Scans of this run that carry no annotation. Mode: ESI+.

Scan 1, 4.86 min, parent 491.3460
275.1089:7.50, 334.1128:4.56, 351.2549:5.91, 391.1903:4.30, 408.2108:5.49, 447.2662:5.87, 463.1301:4.38, 473.2045:4.20, 474.3434:4.57, 491.3444:100.00

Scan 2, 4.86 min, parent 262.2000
181.0490:100.00, 193.0998:38.82, 205.1311:44.45, 207.1170:69.32, 219.1160:50.03, 222.0402:52.59, 237.0732:51.17, 237.1620:54.78, 247.1630:59.99, 248.0890:61.98

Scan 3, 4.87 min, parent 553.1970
363.1309:58.46, 384.1441:83.08, 387.0930:100.00, 391.0857:74.73, 461.1303:59.58, 513.2056:70.88, 521.1512:91.94, 522.1650:68.03, 534.4541:66.16, 553.1993:59.83

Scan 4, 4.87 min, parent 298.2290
217.0016:14.37, 224.1150:15.69, 244.0576:17.91, 257.0865:20.18, 268.2606:17.35, 272.0460:17.16, 279.1535:14.53, 279.2501:73.41, 280.2613:100.00, 281.1829:14.25

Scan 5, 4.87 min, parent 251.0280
157.0996:90.00, 167.0582:81.31, 183.1113:72.82, 197.1314:100.00, 209.1374:89.66, 211.1479:82.57, 212.1679:72.52, 226.0455:84.32, 234.0736:79.32, 235.1506:69.76

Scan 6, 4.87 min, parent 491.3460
259.1358:8.36, 307.1356:10.61, 332.2238:11.19, 372.2377:8.46, 448.0987:10.07, 451.1493:12.70, 473.2947:10.63, 474.2988:8.79, 476.1230:9.11, 491.3503:100.00

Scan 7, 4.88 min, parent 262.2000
183.0656:57.22, 191.0625:58.69, 219.1154:74.25, 221.1341:100.00, 224.0636:77.26, 233.1236:63.90, 235.1498:67.33, 246.1081:59.78, 248.0947:64.98, 248.1187:57.61

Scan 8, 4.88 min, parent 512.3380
208.1327:38.30, 236.1476:100.00, 275.1773:51.86, 399.1830:21.73, 466.1198:34.55, 494.1175:23.89, 496.3105:22.26, 496.3634:90.95, 498.2239:22.81, 512.3383:87.60

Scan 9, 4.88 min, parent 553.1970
154.0870:28.85, 277.0872:22.94, 305.1201:27.68, 408.1655:29.10, 478.3521:30.45, 496.3644:100.00, 536.1725:24.13, 536.4763:38.33, 537.2185:26.24, 537.2929:32.81

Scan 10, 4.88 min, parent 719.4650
109.0300:26.69, 253.1934:100.00, 254.1965:42.90, 271.1005:25.94, 271.2041:53.64, 498.3827:79.80, 499.3807:29.69, 578.5244:28.48, 581.2546:35.31, 701.3524:28.33

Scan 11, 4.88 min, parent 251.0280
162.0411:24.85, 195.1145:21.16, 197.1226:11.74, 207.1218:13.73, 209.1343:21.32, 210.0856:14.26, 225.1632:14.08, 234.0751:100.00, 235.1095:16.96, 235.1488:12.72

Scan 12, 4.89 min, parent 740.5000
147.1149:29.32, 157.1069:28.52, 253.1988:58.54, 320.2584:32.01, 364.1447:29.05, 596.1775:32.01, 599.4744:60.50, 599.5065:100.00, 726.2913:52.44, 740.4927:34.64

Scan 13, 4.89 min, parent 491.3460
284.0861:21.36, 285.1100:18.82, 308.1036:28.86, 346.1080:40.19, 431.6588:20.81, 441.6707:19.19, 449.1620:21.09, 465.1137:39.45, 475.2855:23.17, 491.3423:100.00

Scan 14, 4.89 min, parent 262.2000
176.0367:36.94, 215.1516:83.53, 222.1163:40.74, 233.1307:39.06, 243.1333:39.62, 243.1478:55.18, 246.1393:34.24, 248.0913:100.00, 250.1322:39.22, 262.2000:45.47

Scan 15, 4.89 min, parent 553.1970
236.1480:23.97, 250.1042:17.15, 351.0524:13.56, 478.3544:68.18, 496.3391:33.35, 496.3624:100.00, 536.2996:12.64, 536.4770:20.44, 537.3097:23.26, 553.1973:33.56

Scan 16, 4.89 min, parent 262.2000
193.0992:34.94, 205.0916:43.92, 215.1444:36.40, 223.0705:36.81, 233.1247:44.55, 234.1020:35.41, 243.1441:67.24, 246.1399:56.72, 247.1485:36.48, 248.0905:100.00

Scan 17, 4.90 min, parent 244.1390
159.0917:6.34, 161.1058:3.41, 174.1149:33.09, 175.1201:4.75, 187.1220:7.39, 228.0993:4.42, 229.1099:2.43, 229.1699:100.00, 230.1065:3.64, 230.1717:19.06

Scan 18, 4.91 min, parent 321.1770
180.1391:23.55, 262.1830:25.56, 275.2097:73.93, 276.2198:27.74, 279.1019:29.49, 291.0447:26.59, 295.0994:36.27, 296.0963:21.72, 303.2087:100.00, 321.1747:35.77

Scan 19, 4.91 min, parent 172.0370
119.0870:5.28, 128.0589:12.71, 143.0838:6.32, 144.0839:8.96, 146.1138:12.30, 156.0724:7.63, 157.0775:33.72, 159.0918:100.00, 160.0905:8.28, 172.0384:5.51

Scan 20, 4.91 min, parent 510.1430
231.1848:20.43, 272.0588:18.06, 344.2424:31.66, 447.1039:22.24, 465.1169:83.22, 466.1227:28.80, 493.1128:100.00, 494.1245:20.06, 496.1608:32.23, 510.1429:26.63

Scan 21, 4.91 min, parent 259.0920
199.1326:11.61, 213.1369:43.33, 214.1397:12.89, 221.1113:9.74, 221.1244:25.05, 233.1316:14.95, 241.1321:100.00, 242.1308:30.15, 244.1267:12.34, 259.0924:26.16

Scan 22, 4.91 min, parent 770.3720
134.0559:7.98, 184.0706:7.95, 396.1102:7.67, 422.0896:17.30, 535.1724:13.38, 586.1700:20.17, 605.2526:18.42, 614.1608:18.69, 631.2287:100.00, 632.2280:46.92

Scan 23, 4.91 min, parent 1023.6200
248.0901:36.38, 274.1527:51.69, 326.0987:36.38, 330.0276:37.81, 465.2090:36.12, 465.2414:38.29, 577.1203:53.12, 584.1663:45.96, 719.2580:100.00, 759.1682:50.73

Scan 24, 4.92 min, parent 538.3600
86.0981:29.43, 184.0732:43.32, 307.1275:28.42, 346.1286:28.36, 351.1676:32.22, 520.3424:45.03, 521.0975:30.39, 521.2175:27.98, 522.2253:30.27, 538.3615:100.00

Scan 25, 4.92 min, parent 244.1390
159.0922:10.91, 174.1172:29.64, 187.1182:21.00, 204.0771:9.52, 207.0309:20.67, 229.1678:100.00, 230.1020:14.84, 230.1215:7.61, 232.1213:14.06, 244.1414:29.55

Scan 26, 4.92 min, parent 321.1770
165.0103:38.32, 180.1363:46.73, 244.0379:44.93, 250.1389:41.38, 280.0991:37.54, 281.0843:40.15, 287.0859:44.69, 293.0930:39.48, 295.0953:76.92, 307.1084:100.00

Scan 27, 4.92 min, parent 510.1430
447.1065:8.64, 449.1243:5.46, 465.1164:31.01, 466.1239:5.87, 475.1000:6.13, 492.3466:19.57, 493.1129:100.00, 493.3496:6.23, 494.1157:31.20, 495.1217:7.34

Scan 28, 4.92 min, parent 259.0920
180.0659:40.99, 186.0969:44.01, 205.0949:32.69, 230.1210:33.76, 233.0741:41.69, 241.0916:31.22, 241.1309:59.96, 244.0674:31.45, 245.1337:41.55, 259.0909:100.00

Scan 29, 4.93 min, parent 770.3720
69.0713:26.71, 184.0729:46.22, 517.1609:29.61, 535.1772:36.40, 586.1753:28.78, 605.2518:34.62, 631.2313:100.00, 632.2329:63.43, 734.2606:26.86, 768.3718:24.95

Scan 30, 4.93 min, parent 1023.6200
271.0877:40.55, 280.2688:80.52, 478.3190:52.66, 594.1733:70.04, 676.2466:40.30, 688.3626:42.51, 749.3265:41.07, 772.2787:41.07, 893.3810:100.00, 913.4039:44.43

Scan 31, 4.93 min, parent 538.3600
184.0721:24.23, 197.1295:17.82, 291.0967:20.32, 339.0858:20.29, 351.1521:22.50, 368.1400:30.00, 435.0595:18.40, 479.2750:18.29, 488.0986:18.63, 538.3563:100.00

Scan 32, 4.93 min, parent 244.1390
105.0687:15.34, 174.1136:59.62, 206.0439:24.01, 207.0314:41.25, 217.0912:22.23, 229.1707:100.00, 230.1172:16.69, 230.1283:17.34, 232.1222:53.95, 244.1364:34.78

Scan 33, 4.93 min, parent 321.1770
211.0521:23.03, 275.2076:39.10, 280.2694:24.63, 282.0281:27.50, 295.0993:31.59, 304.1031:21.78, 304.1258:23.13, 304.2630:23.71, 305.2364:20.79, 321.1781:100.00

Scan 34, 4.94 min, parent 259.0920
205.1102:55.15, 213.1324:52.06, 219.0546:47.03, 231.0973:45.88, 231.1212:60.98, 234.0950:43.52, 241.1162:56.14, 241.1336:53.93, 242.0677:54.42, 259.0881:100.00

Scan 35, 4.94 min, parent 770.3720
184.0760:100.00, 396.1112:80.35, 422.0837:66.82, 437.2068:72.21, 468.1641:64.41, 509.1607:66.82, 552.1605:70.22, 624.4152:66.82, 632.2310:78.90, 665.1237:65.37

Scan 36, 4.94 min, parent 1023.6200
260.1257:52.99, 303.1085:50.35, 369.1775:50.35, 373.2079:54.31, 397.1639:70.19, 645.1802:100.00, 650.7060:52.99, 670.1517:58.27, 735.4651:51.00, 782.3354:72.18

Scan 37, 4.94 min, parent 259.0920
105.0675:26.41, 152.0691:22.34, 218.1323:26.93, 226.1222:25.12, 228.1146:22.64, 231.1144:42.70, 232.0964:22.71, 240.0915:35.95, 241.1326:59.40, 259.0910:100.00

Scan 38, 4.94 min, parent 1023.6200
135.0426:80.99, 175.0299:88.24, 281.2725:62.94, 334.1680:100.00, 472.1947:56.76, 597.1229:58.24, 619.1865:52.37, 691.6732:51.76, 907.3030:57.56, 1004.8629:48.82

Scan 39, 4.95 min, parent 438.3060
191.1411:28.78, 276.2624:14.87, 360.2899:14.46, 403.2544:13.02, 408.3070:34.83, 410.3238:15.47, 420.3102:100.00, 421.2702:20.21, 421.3092:35.43, 423.2894:29.52

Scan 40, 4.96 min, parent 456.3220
276.2582:5.77, 285.1840:4.43, 318.2772:5.42, 408.3119:13.60, 409.2692:4.17, 420.3087:22.62, 421.3149:5.28, 438.3214:100.00, 439.3260:32.52, 440.3223:6.09

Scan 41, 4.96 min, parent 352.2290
267.0648:19.71, 268.0664:20.41, 281.1208:20.53, 292.0595:41.47, 293.0678:27.04, 315.2319:20.17, 317.1876:28.07, 334.0658:100.00, 334.1224:75.94, 335.0729:22.82

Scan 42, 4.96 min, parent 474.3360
162.0218:11.24, 372.2343:60.50, 408.3068:25.81, 420.3079:22.33, 438.3194:100.00, 439.3208:27.66, 447.2657:49.07, 448.2663:10.70, 456.3292:52.59, 457.2522:10.83

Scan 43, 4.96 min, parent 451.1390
363.1336:9.64, 373.1174:5.93, 376.1043:8.47, 391.1278:100.00, 392.1309:24.29, 405.1340:4.29, 415.1274:6.10, 433.1388:63.28, 434.1358:16.64, 435.1485:6.03

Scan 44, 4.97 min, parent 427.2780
201.1029:54.03, 244.1544:100.00, 245.1642:86.75, 310.1388:38.92, 345.0675:61.52, 388.2434:45.45, 400.1032:50.61, 408.3093:62.16, 409.3092:79.00, 410.3132:46.54

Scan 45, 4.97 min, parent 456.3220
294.2778:6.39, 297.1471:4.91, 318.2765:6.79, 408.3106:10.94, 420.3103:22.25, 421.3049:5.58, 438.3215:100.00, 439.3239:26.76, 440.3225:5.86, 441.2997:4.92

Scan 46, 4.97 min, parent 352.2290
232.0572:48.42, 260.0542:55.30, 288.0488:100.00, 292.0534:38.31, 292.0678:35.43, 293.0684:22.37, 308.0918:44.87, 320.0478:21.58, 320.0716:48.38, 324.0851:67.49

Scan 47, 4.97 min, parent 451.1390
155.0698:13.67, 237.0722:19.17, 363.1307:17.53, 391.1278:100.00, 392.1306:40.53, 393.1240:16.94, 433.1383:74.60, 434.1375:18.34, 434.2307:18.44, 435.2758:13.68

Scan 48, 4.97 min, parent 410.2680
157.1014:24.13, 253.1949:30.84, 271.2017:15.35, 296.1010:17.06, 364.2829:100.00, 365.2862:29.65, 380.1242:16.03, 395.1620:16.70, 395.2312:14.97, 410.2627:42.43

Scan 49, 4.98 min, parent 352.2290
176.0340:14.17, 232.0603:48.12, 260.0548:71.95, 261.0587:26.34, 288.0480:100.00, 289.0509:16.13, 292.0657:18.00, 308.0893:12.22, 320.0742:79.13, 324.0901:18.34

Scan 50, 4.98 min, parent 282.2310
252.2673:36.19, 254.2829:19.96, 264.2679:100.00, 265.2706:21.74

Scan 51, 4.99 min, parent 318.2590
60.0447:2.82, 252.2683:8.61, 254.2837:3.82, 264.2673:11.55, 265.2563:7.42, 270.2792:12.36, 282.2790:100.00, 283.2814:20.19, 300.2897:97.97, 301.2924:20.12

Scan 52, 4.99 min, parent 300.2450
252.2684:5.10, 254.2838:11.47, 264.2684:14.22, 265.2699:3.38, 270.2791:52.01, 271.2818:8.42, 282.2796:100.00, 283.2816:17.70

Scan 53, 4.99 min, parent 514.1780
236.1486:81.34, 348.0886:57.55, 376.0774:49.76, 422.1214:83.48, 464.3122:55.06, 482.1588:73.28, 496.2823:55.38, 496.3614:100.00, 498.3739:81.50, 512.3625:74.78

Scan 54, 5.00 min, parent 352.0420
176.0347:26.64, 204.0625:12.91, 232.0632:42.92, 233.0630:18.64, 260.0546:86.50, 261.0574:17.92, 288.0503:100.00, 289.0494:29.22, 306.1248:13.78, 320.0745:84.92

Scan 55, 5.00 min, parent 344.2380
174.1121:21.77, 175.1158:20.19, 235.0109:19.67, 245.1996:75.93, 274.1642:31.47, 284.2987:100.00, 298.2746:31.89, 299.2730:21.67, 306.2753:30.42, 330.0977:24.14

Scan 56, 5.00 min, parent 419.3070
222.1382:17.65, 235.1436:40.59, 275.1320:20.14, 316.1024:19.91, 333.1822:16.40, 359.1438:19.83, 362.0988:78.68, 380.1120:30.66, 405.1638:100.00, 405.2038:18.64

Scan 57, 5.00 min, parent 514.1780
279.1128:31.96, 308.1405:40.14, 326.2060:25.15, 422.1164:29.21, 422.1339:30.80, 469.2860:39.18, 496.3667:45.10, 498.3161:25.71, 498.3643:33.76, 512.3745:100.00

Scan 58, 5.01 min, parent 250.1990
83.0842:100.00, 95.0855:66.40, 157.0996:96.35, 195.1189:85.92, 197.1308:82.46, 206.0193:70.08, 209.1327:65.68, 225.1677:72.23, 234.0779:67.41, 234.1153:96.28

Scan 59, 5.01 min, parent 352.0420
204.0667:13.22, 232.0597:38.07, 260.0566:56.06, 261.0560:13.33, 288.0495:100.00, 289.0526:18.50, 306.1198:46.41, 320.0756:62.31, 321.0805:13.35, 324.1348:16.67

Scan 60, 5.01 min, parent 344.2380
160.1003:13.56, 244.1885:18.23, 245.1949:15.33, 271.0897:15.72, 271.2169:100.00, 274.1694:19.56, 275.1271:15.01, 280.2646:18.32, 284.2936:88.28, 285.2974:19.01

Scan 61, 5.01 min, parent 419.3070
344.0854:12.92, 360.1605:21.13, 360.1759:20.84, 362.1017:35.28, 390.1275:12.66, 402.1806:18.14, 403.1860:19.86, 405.1670:100.00, 406.1703:24.69, 419.3099:50.63

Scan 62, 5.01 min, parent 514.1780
144.0812:27.46, 236.1480:100.00, 279.1131:85.22, 281.1451:16.96, 308.1401:72.33, 469.2859:42.74, 495.3058:35.35, 496.3640:37.94, 498.3717:84.64, 512.3610:44.75

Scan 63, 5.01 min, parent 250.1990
95.0866:64.06, 159.1185:38.71, 167.0521:56.93, 183.1197:55.10, 207.1163:85.00, 209.1297:100.00, 222.1423:49.06, 224.1586:44.46, 234.1138:94.41, 234.1423:51.73

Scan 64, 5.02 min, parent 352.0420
232.0602:47.31, 260.0551:65.82, 261.0620:14.69, 288.0493:100.00, 289.0538:14.58, 306.1248:42.58, 307.1273:16.70, 320.0756:61.72, 321.0765:13.68, 324.1336:34.23

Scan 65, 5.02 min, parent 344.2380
160.0992:9.79, 200.1306:8.06, 231.1851:31.99, 232.1880:5.71, 245.1987:4.66, 271.2166:100.00, 272.2189:17.36, 273.1592:13.59, 274.1584:3.55, 284.2937:4.79

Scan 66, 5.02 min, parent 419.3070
341.0650:9.17, 360.1678:19.03, 361.1728:14.20, 362.1058:28.96, 387.1528:13.00, 402.1791:19.93, 403.2552:17.70, 405.1674:100.00, 406.1669:17.24, 407.1655:10.77

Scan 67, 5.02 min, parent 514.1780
236.1512:100.00, 237.1458:34.48, 279.1107:20.50, 308.1295:17.95, 437.3010:17.78, 454.3543:19.14, 495.3473:43.30, 496.3606:30.25, 498.3798:41.99, 512.3588:31.61

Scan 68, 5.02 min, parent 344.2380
160.0992:10.19, 200.1282:7.20, 231.1847:27.22, 232.1888:4.66, 271.2167:100.00, 272.2202:24.05, 273.1588:19.01, 274.1629:3.09, 287.1722:2.23

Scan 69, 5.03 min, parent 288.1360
187.1238:3.68, 213.1376:7.31, 241.1331:30.75, 242.1334:5.73, 273.1592:100.00, 274.1620:16.51

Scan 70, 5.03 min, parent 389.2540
204.1257:24.46, 274.2032:40.31, 275.2034:22.97, 275.2182:22.26, 283.0671:14.22, 311.0659:18.86, 318.1928:35.92, 351.1622:10.37, 357.2511:100.00, 358.2547:28.97

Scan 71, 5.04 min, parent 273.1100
172.0968:2.70, 173.1065:4.65, 199.1240:9.51, 200.1281:2.45, 201.1336:2.99, 213.1383:38.76, 214.1409:6.11, 241.1337:100.00, 242.1368:15.79

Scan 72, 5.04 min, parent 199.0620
142.0830:8.83, 143.0796:8.38, 157.0736:36.89, 157.1026:14.70, 158.0768:13.58, 159.0909:100.00, 160.0776:8.37, 170.1004:8.51, 172.1009:13.66, 184.0706:10.10

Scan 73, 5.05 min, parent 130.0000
79.0532:16.81, 91.0531:26.55, 103.0561:45.13, 104.0523:100.00, 106.0701:37.18, 115.0610:13.28, 127.0555:34.50, 128.0511:17.66, 128.0592:65.04, 128.0695:15.99

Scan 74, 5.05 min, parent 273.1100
166.0458:7.20, 173.1051:9.78, 199.1212:23.86, 213.1392:29.30, 220.0595:7.93, 241.1336:100.00, 256.0237:6.68, 257.0172:7.07, 257.1130:6.80, 273.1065:10.85

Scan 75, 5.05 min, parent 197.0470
113.9663:34.16, 131.0873:32.13, 143.0869:93.89, 155.0884:58.64, 169.0956:82.52, 169.1063:42.87, 172.0989:36.70, 179.0817:37.63, 182.0766:37.76, 182.1073:100.00

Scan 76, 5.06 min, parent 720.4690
251.1740:85.55, 253.1945:100.00, 271.2080:44.18, 377.2887:55.10, 437.1674:71.23, 447.1922:41.09, 559.1974:46.12, 623.2277:50.75, 703.4122:89.29, 704.4108:50.37

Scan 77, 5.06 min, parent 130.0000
77.0397:23.25, 103.0485:36.75, 103.0587:100.00, 105.0764:43.91, 111.0081:21.95, 117.0634:29.32, 127.0530:21.95, 128.0610:41.32, 128.0705:90.68

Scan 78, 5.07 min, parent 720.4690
199.1454:72.46, 251.1692:61.82, 251.1856:100.00, 253.1918:67.33, 271.2083:61.82, 288.1274:61.35, 393.2856:63.34, 563.1337:53.37, 578.5167:75.45, 593.1761:53.80

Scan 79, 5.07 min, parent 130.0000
91.0547:40.78, 103.0575:78.29, 104.0432:81.75, 104.0506:40.01, 105.0548:71.76, 112.9773:34.78, 116.0597:45.38, 117.0563:36.95, 127.0566:89.17, 128.0630:100.00

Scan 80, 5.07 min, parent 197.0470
113.9648:35.48, 142.0766:31.00, 155.0658:66.70, 157.0674:28.49, 159.0884:72.39, 166.8470:83.59, 169.0993:100.00, 179.0892:41.56, 181.1001:35.96, 183.0620:53.70

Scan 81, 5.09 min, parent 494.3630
236.1509:4.36, 251.0795:0.72, 476.3520:30.62, 477.3542:9.01, 478.2649:0.69, 478.3497:5.12, 478.3792:0.97, 479.3563:0.95, 480.3304:1.33, 494.3618:100.00

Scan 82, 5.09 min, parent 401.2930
204.1065:37.65, 236.1489:36.76, 251.1716:100.00, 288.1698:42.72, 289.0640:32.98, 350.1091:35.15, 373.0845:70.85, 383.1814:33.79, 383.2534:65.96, 385.2549:95.51

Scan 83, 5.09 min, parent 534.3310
104.1074:24.03, 164.1105:11.73, 184.0727:100.00, 251.0843:20.00, 405.1242:15.87, 413.7786:18.40, 488.1031:15.04, 496.4406:13.16, 516.3131:17.50, 519.2775:14.34

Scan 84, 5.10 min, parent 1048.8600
86.0597:11.72, 259.2409:3.86, 264.2690:2.54, 276.2675:6.50, 294.2794:100.00, 295.2810:20.25, 296.2839:2.24, 312.2909:5.33

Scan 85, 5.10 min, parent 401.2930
258.1498:61.30, 276.0911:100.00, 291.0396:65.44, 295.0593:74.98, 318.0484:60.71, 324.2498:81.17, 328.0925:51.09, 384.2630:71.97, 385.2560:69.50, 387.2611:57.70

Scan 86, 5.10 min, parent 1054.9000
86.0602:11.12, 259.2389:6.38, 264.2656:2.61, 276.2669:5.12, 294.2789:100.00, 295.2826:16.00, 312.2881:6.38, 632.2334:2.54, 1019.3788:2.44

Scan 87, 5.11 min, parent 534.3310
121.1075:49.54, 184.0724:95.88, 251.0772:100.00, 432.1890:51.21, 445.1451:56.50, 471.1145:60.23, 493.2581:68.04, 518.2241:61.11, 519.2620:75.95, 519.3019:52.76

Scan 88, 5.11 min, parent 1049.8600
81.0708:3.04, 86.0595:11.09, 276.2672:3.93, 277.2747:5.67, 294.2809:100.00, 295.2841:22.11, 312.2928:8.71, 349.1400:4.34, 432.0991:3.10, 671.2451:5.65

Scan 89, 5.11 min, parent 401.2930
278.2490:41.38, 280.2637:32.96, 301.1548:23.72, 318.0604:48.85, 320.2616:49.66, 324.2517:68.75, 359.2105:28.64, 366.2698:31.71, 384.2744:100.00, 387.2618:24.66

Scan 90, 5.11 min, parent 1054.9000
81.0679:2.80, 86.0603:10.17, 133.1017:2.91, 243.0384:2.01, 259.2438:2.47, 276.2696:8.47, 294.2781:100.00, 295.2817:20.73, 312.2925:5.11

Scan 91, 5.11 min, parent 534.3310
104.1075:24.85, 184.0712:100.00, 187.0996:20.48, 337.0962:29.30, 403.1798:23.18, 471.1167:38.89, 472.1214:46.02, 495.2356:39.11, 516.3366:29.25, 519.1402:20.57

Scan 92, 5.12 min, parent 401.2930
278.2480:26.64, 280.2614:32.35, 296.2604:32.28, 306.2425:20.64, 318.0589:23.99, 320.2478:22.52, 324.2549:36.50, 325.2567:14.70, 374.1267:18.69, 384.2732:100.00

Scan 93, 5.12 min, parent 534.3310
111.0795:14.84, 184.0742:70.36, 310.1054:16.28, 318.0555:16.86, 368.1375:14.33, 385.1210:14.97, 461.1152:17.99, 471.1145:82.13, 471.1446:19.81, 534.3373:100.00

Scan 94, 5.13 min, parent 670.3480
185.0985:58.35, 537.2490:59.08, 610.2771:100.00

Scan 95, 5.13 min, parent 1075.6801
282.2791:54.17, 294.2745:75.76, 700.2909:67.63, 945.4131:100.00, 945.4633:58.61, 946.4308:74.80, 947.4303:94.31, 963.4380:77.32, 1046.4980:54.25, 1060.2867:58.57

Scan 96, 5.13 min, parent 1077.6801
133.0879:18.15, 265.2594:13.09, 294.2821:33.93, 425.0382:16.06, 574.1602:20.63, 946.4213:35.82, 949.4444:13.78, 965.4322:30.43, 1031.4607:15.69, 1075.4918:100.00

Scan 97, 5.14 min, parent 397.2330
157.0991:39.39, 253.1973:100.00, 255.2074:51.55, 256.1198:37.89, 271.1997:53.85, 339.2795:40.84, 381.2094:38.12, 381.2333:50.79, 381.3120:68.68, 382.1217:48.10

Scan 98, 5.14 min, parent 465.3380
147.0362:30.50, 163.1139:32.19, 351.1948:35.50, 368.1838:31.43, 447.0993:31.11, 447.2079:31.94, 448.2715:57.45, 450.3353:100.00, 451.3386:33.37

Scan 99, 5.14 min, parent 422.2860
265.1682:28.29, 334.1202:28.18, 380.1098:31.26, 381.2187:40.26, 390.1353:42.34, 403.2550:31.68, 405.2792:100.00, 406.2798:56.33, 407.2484:31.98, 407.2955:52.28

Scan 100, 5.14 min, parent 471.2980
123.0794:9.19, 135.0444:8.36, 146.0595:9.91, 187.1096:8.58, 315.1609:10.54, 401.2233:12.11, 426.8180:8.29, 454.3327:9.70, 455.2809:10.58, 471.3048:100.00

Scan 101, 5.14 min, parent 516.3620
302.0670:17.57, 331.2387:45.52, 358.1294:27.84, 450.3211:22.76, 462.3234:40.75, 480.3305:100.00, 481.3408:15.30, 498.3409:48.66, 498.3676:31.81, 499.3567:22.51

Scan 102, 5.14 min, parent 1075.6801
294.2785:100.00, 487.1239:52.54, 609.2532:61.12, 694.0488:59.50, 945.4174:73.73, 946.4278:71.50, 947.4180:88.63, 983.2695:50.07, 1046.4727:84.82, 1057.4862:69.70

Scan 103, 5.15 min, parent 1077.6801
294.2804:13.87, 442.0840:15.16, 519.2040:12.46, 543.3242:12.91, 632.1507:13.59, 717.2586:12.07, 929.3951:14.77, 947.4170:13.61, 1058.4946:12.69, 1075.4900:100.00

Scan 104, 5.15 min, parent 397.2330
97.0641:34.20, 159.1167:30.25, 171.1082:33.86, 253.1705:40.24, 253.1951:88.65, 255.2089:82.55, 353.2604:36.09, 381.3083:100.00, 382.2710:34.78, 382.3211:47.56

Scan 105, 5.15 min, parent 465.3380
348.2905:39.59, 367.1782:40.68, 368.1948:60.75, 390.0992:35.98, 419.2950:41.86, 421.1730:39.79, 423.1308:83.44, 426.3109:60.39, 447.1997:38.82, 450.3246:100.00

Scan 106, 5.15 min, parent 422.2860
161.0998:21.55, 215.1457:21.89, 243.1391:36.23, 259.1587:20.34, 295.2053:24.12, 335.1971:16.34, 362.1005:16.10, 405.2799:100.00, 406.2389:16.77, 406.2805:25.71

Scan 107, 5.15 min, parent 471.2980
159.1173:55.62, 267.1649:65.95, 315.1712:86.80, 358.0516:100.00, 426.3133:55.18, 431.2516:54.17, 453.2659:57.14, 454.2168:89.96, 455.2770:99.75, 456.3272:60.74

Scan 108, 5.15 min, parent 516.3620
218.1534:25.81, 302.0682:33.90, 331.2395:57.38, 335.1658:38.44, 346.1411:22.21, 448.2457:34.62, 480.3328:100.00, 481.3306:27.73, 498.3455:77.79, 499.3536:23.98

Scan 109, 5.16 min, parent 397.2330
253.1895:26.43, 311.1023:15.28, 313.1346:15.51, 319.1933:46.26, 355.1407:24.44, 356.2202:27.00, 359.1660:16.38, 372.1401:41.91, 379.1486:25.08, 397.2373:100.00

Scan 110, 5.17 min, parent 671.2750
468.1433:8.16, 488.1711:15.09, 489.1738:6.22, 496.1345:10.91, 514.1489:100.00, 515.1514:26.91, 635.2043:25.64, 636.1958:8.88, 653.2093:24.12, 669.2902:31.17

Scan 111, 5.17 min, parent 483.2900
203.0514:25.07, 282.2777:2.59, 284.2593:5.29, 367.0408:2.94, 408.1120:2.94, 444.1414:3.11, 466.3277:3.86, 467.2707:2.00, 468.3423:2.83, 483.2940:100.00

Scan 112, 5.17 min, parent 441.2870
142.0503:11.76, 220.9682:12.55, 285.1851:11.83, 394.2557:16.35, 405.2769:26.92, 413.2433:11.17, 422.2819:16.78, 423.2904:46.74, 424.2992:13.31, 441.2848:100.00

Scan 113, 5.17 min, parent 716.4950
126.0256:9.39, 185.0987:77.64, 290.1450:9.45, 488.1646:15.22, 577.5234:19.62, 650.1750:10.10, 654.4323:13.13, 672.4415:100.00, 673.4442:45.48, 674.4382:17.98

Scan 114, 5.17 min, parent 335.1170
227.1074:20.47, 228.1143:19.14, 257.1193:41.04, 268.1246:22.18, 289.1241:27.83, 298.1018:21.13, 298.1365:42.94, 305.1402:30.57, 308.2947:21.85, 318.2791:100.00

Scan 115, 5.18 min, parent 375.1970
225.1640:23.83, 249.1630:100.00, 250.1702:56.41, 283.1791:17.53, 301.1921:32.52, 315.2084:18.38, 318.0626:15.40, 335.1685:28.04, 346.1273:15.15, 357.2165:58.59

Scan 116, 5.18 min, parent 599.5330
95.0846:28.28, 105.0703:25.44, 119.0848:27.61, 184.1730:25.00, 372.2346:100.00, 393.2763:25.60, 398.2239:31.29, 493.2820:26.70, 581.2986:43.30, 583.4475:30.97

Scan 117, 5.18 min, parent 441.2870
118.0855:28.03, 197.1323:34.37, 328.1568:66.53, 344.1897:26.97, 401.1534:28.45, 422.2885:44.44, 423.2928:100.00, 424.3295:28.58, 425.2850:34.64, 425.3197:26.77

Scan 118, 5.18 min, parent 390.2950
110.0596:27.44, 204.0876:16.68, 275.1736:35.93, 315.2080:38.92, 349.1475:35.43, 351.1712:24.96, 371.2309:60.16, 372.2351:23.58, 373.2435:32.15, 390.2920:100.00

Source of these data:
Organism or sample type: Lecanicillium psalliotae
MS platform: Xevo TQ MS
Study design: Pure cultures of the hyperparasitic fungus Lecanicillium psalliotae were grown on different solid substrates (oats, brown rice, white rice, coffee) to compare their metabolite profiles. Runs include blanks and a pooled QC.
Medium: oats
Strain: H35
Title: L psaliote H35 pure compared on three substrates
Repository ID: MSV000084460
